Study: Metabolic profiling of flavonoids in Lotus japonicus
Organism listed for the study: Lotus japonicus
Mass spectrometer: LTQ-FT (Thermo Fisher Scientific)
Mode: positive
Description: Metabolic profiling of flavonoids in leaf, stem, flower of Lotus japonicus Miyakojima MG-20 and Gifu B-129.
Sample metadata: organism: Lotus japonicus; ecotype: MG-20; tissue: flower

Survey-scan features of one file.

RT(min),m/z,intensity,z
0.09,271.1855,4.6e4,-
0.11,250.2103,5.9e4,-
0.11,294.2611,3.5e4,-
0.14,295.2683,9.7e4,-
0.14,272.1924,9.3e4,-
0.17,252.2179,1.1e5,-
0.20,267.2370,3.8e4,-
0.22,295.2684,9.9e4,-
0.25,271.1855,3.9e4,-
0.30,250.2104,5.5e4,-
0.34,295.2684,9.7e4,1
0.39,250.2103,5.8e4,-
0.45,267.2370,3.7e4,-
0.50,250.2103,5.4e4,1
0.53,252.2179,1.2e5,-
0.53,295.2684,1.1e5,-
0.54,272.1924,9.0e4,-
0.54,294.2612,3.9e4,-
0.63,295.2684,1.1e5,-
0.66,272.1924,8.4e4,-
0.69,250.2103,6.0e4,-
0.75,378.0306,2.5e4,-
0.76,267.2370,3.8e4,-
0.89,252.2179,1.2e5,-
0.91,271.1854,3.2e4,-
0.97,272.1924,7.5e4,-
1.06,250.2104,5.3e4,-
1.16,271.1855,2.8e4,-
1.20,250.2103,5.3e4,-
1.27,294.2612,3.8e4,-
1.35,271.1855,2.8e4,-
1.38,295.2684,9.9e4,-
1.44,271.1854,2.4e4,-
1.46,295.2684,1.0e5,-
1.51,250.2104,5.1e4,1
1.58,252.2179,1.2e5,-
1.58,267.2370,3.5e4,-
1.63,272.1924,6.1e4,-
1.76,272.1924,5.3e4,-
1.86,252.2179,1.2e5,-
1.86,294.2611,3.2e4,-
1.95,250.2103,4.7e4,-
1.95,267.2370,3.2e4,-
2.02,272.1924,5.0e4,-
2.14,295.2684,8.2e4,-
2.14,272.1924,4.6e4,1
2.24,252.2179,1.1e5,-
2.29,250.2103,4.3e4,-
2.35,295.2684,8.0e4,-
2.41,250.2103,4.0e4,-
2.53,272.1924,4.0e4,-
2.61,250.2103,4.3e4,-
2.64,295.2684,7.2e4,-
2.70,250.2103,3.7e4,-
2.77,250.2103,4.0e4,-
2.96,250.2103,4.2e4,-
3.01,250.2104,4.0e4,1
3.20,295.2684,6.4e4,-
3.37,272.1924,3.4e4,1
3.51,266.2336,1.4e5,-
3.58,252.2179,9.8e4,-
3.61,250.2104,3.8e4,1
3.61,272.1924,3.6e4,-
3.69,295.2684,6.3e4,-
3.79,250.2104,3.8e4,-
3.90,295.2684,6.7e4,-
3.92,272.1924,3.0e4,-
3.97,252.2179,9.6e4,1
3.97,295.2684,6.8e4,-
3.98,266.2336,1.4e5,-
4.10,272.1924,3.1e4,-
4.18,272.1926,3.0e4,-
4.21,272.1923,3.0e4,-
4.28,295.2684,6.8e4,-
4.31,272.1924,3.1e4,-
4.34,252.2178,9.1e4,-
4.47,250.2103,3.9e4,-
4.56,295.2684,6.2e4,-
4.62,250.2103,3.7e4,-
4.75,265.0165,1.0e5,-
4.78,252.2179,9.9e4,1
4.80,291.1126,3.6e4,-
4.83,818.9871,2.6e4,-
4.84,333.1597,1.2e5,-
4.84,275.1350,2.9e4,-
4.84,812.9952,2.7e4,-
4.89,484.9808,2.4e4,-
4.90,257.9782,6.8e4,-
4.92,814.9926,5.5e4,1
4.92,369.9260,4.2e4,-
4.92,481.9892,3.4e4,-
4.92,394.9752,3.3e4,1
4.95,333.1598,1.4e5,-
4.95,291.1127,4.9e4,-
4.95,281.9974,3.6e4,-
4.95,499.8846,3.5e4,-
4.96,439.9344,4.1e4,-
4.98,282.9918,6.8e4,-
4.98,483.9071,4.5e4,-
4.98,447.4300,3.2e4,-
4.99,410.9528,5.7e4,-
4.99,455.4189,2.7e4,-
5.01,317.1822,1.3e5,-
5.01,255.9451,7.1e4,-
5.01,390.4395,3.6e4,-
5.01,312.0254,2.6e4,-
5.02,296.9719,9.6e4,-
5.02,257.9782,7.9e4,-
5.02,285.9733,2.4e4,-
5.04,267.0142,1.0e5,-
5.06,266.0174,8.2e4,-
5.06,266.0198,3.1e4,-
5.11,479.9918,3.3e4,-
5.12,348.9517,4.0e4,-
5.12,416.9093,3.1e4,-
5.12,343.9412,2.8e4,-
5.12,400.9317,2.4e4,-
5.13,356.9406,3.2e4,-
5.13,283.9725,2.8e4,-
5.18,281.9970,4.2e4,-
5.19,478.9886,1.4e5,-
5.19,482.9835,1.0e5,-
5.21,369.9260,2.9e4,-
5.22,255.9451,5.5e4,-
5.24,304.9609,3.3e4,-
5.28,295.2684,4.2e4,-
5.28,320.9385,2.3e4,-
5.31,266.2336,6.2e4,-
5.31,252.2179,5.4e4,1
5.33,271.1891,1.3e5,1
5.34,395.3133,6.1e4,1
5.36,419.0282,7.3e4,-
5.36,403.0505,5.9e4,-
5.36,810.4205,5.0e4,2
5.36,367.2818,3.9e4,-
5.36,414.0493,2.6e4,-
5.38,380.0339,5.5e4,1
5.38,386.0178,3.9e4,-
5.38,335.0752,3.4e4,-
5.38,340.0120,2.6e4,-
5.38,379.0402,2.6e4,-
5.39,481.1818,7.5e4,-
5.39,407.1445,7.4e4,-
5.39,453.1503,5.5e4,-
5.39,379.1131,5.3e4,-
5.41,373.0314,4.5e4,-
5.41,273.1374,3.7e4,-
5.42,327.1422,7.5e4,-
5.42,410.9876,7.1e4,-
5.42,304.1512,7.1e4,-
5.42,462.0621,2.8e4,-
5.44,1139.6635,1.1e5,1
5.44,336.9504,7.7e4,-
5.47,290.8484,9.6e4,-
5.47,285.9925,3.6e4,-
5.48,369.9544,3.1e4,-
5.48,645.2537,2.6e4,-
5.48,578.9119,2.4e4,-
5.50,380.0640,1.3e5,1
5.50,287.1599,5.4e4,1
5.50,420.9124,4.3e4,-
5.50,504.8745,3.2e4,-
5.50,494.9498,2.9e4,-
5.52,418.0202,1.2e5,1
5.52,501.9823,9.9e4,1
5.52,585.9447,8.4e4,-
5.52,669.9066,7.5e4,1
5.52,626.6973,4.3e4,-
5.52,544.7326,3.7e4,-
5.52,285.9925,3.6e4,-
5.52,542.8305,3.0e4,-
5.52,587.9428,3.0e4,-
5.52,710.6593,3.0e4,-
5.52,628.6951,2.4e4,-
5.53,542.7347,7.4e4,-
5.53,292.8466,5.6e4,-
5.53,258.8584,5.1e4,-
5.55,553.9543,3.5e4,-
5.55,716.6253,3.4e4,-
5.55,637.9164,3.3e4,-
5.55,515.9980,3.1e4,-
5.55,478.0417,2.6e4,-
5.55,721.8788,2.6e4,-
5.56,594.7068,7.3e4,-
5.56,678.6690,3.9e4,-
5.56,510.7445,2.7e4,-
5.58,464.7385,8.8e4,-
5.58,770.5956,3.1e4,-
5.58,365.0985,2.5e4,-
5.59,394.7922,1.5e5,-
5.59,380.7765,1.4e5,-
5.59,432.7483,1.3e5,-
5.59,516.7104,1.1e5,-
5.59,258.8585,1.1e5,-
5.59,310.8302,9.6e4,-
5.59,646.6787,9.0e4,-
5.59,684.6350,8.8e4,-
5.59,736.6074,7.6e4,-
5.59,344.8185,6.5e4,-
5.59,568.6826,5.8e4,-
